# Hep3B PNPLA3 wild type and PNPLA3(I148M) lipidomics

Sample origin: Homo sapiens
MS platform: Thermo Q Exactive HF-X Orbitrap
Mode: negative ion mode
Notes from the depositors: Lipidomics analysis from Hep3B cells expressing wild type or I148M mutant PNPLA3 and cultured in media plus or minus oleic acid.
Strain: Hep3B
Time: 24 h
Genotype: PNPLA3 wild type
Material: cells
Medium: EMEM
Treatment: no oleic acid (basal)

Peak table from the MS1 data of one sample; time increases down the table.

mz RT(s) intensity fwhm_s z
580.576 1135 7.2e4 114 -
860.591 1136 1.6e5 103 -
1607.936 1136 6.4e4 12 1
1387.954 1136 5.2e4 9 -
582.531 1136 4.7e4 119 -
1675.923 1136 3.8e4 12 1
1412.968 1136 2.8e5 9 1
735.582 1136 2.4e5 185 -
727.648 1136 6.4e4 64 -
724.684 1136 6.0e4 5 -
1434.947 1137 6.1e4 8 -
967.845 1138 4.4e4 6 1
1411.964 1139 3.0e5 11 -
214.420 1140 6.2e4 22 -
1433.945 1140 5.7e4 10 -
1497.977 1141 9.4e4 9 1
1007.897 1141 3.8e4 93 -
736.685 1141 3.8e4 4 -
1459.962 1142 5.3e4 12 1
1437.981 1143 3.0e5 8 1
736.585 1143 1.3e5 135 -
249.035 1144 5.2e4 10 -
520.910 1144 3.3e5 9 1
1373.948 1145 2.2e5 13 1
846.756 1145 1.6e5 9 1
1347.933 1145 6.0e4 10 1
1558.932 1145 4.1e4 20 -
820.741 1146 1.1e5 5 1
737.496 1146 3.7e4 8 -
1421.946 1147 1.9e5 13 1
822.755 1147 1.5e5 5 1
699.479 1147 5.2e4 9 2
890.743 1147 3.7e4 4 -
848.771 1148 2.1e5 5 1
1489.936 1148 5.5e4 16 1
712.989 1149 1.2e5 12 -
1583.936 1149 7.9e4 12 1
1463.999 1149 5.4e4 11 1
1376.958 1149 3.8e4 8 -
1515.948 1150 1.5e5 9 1
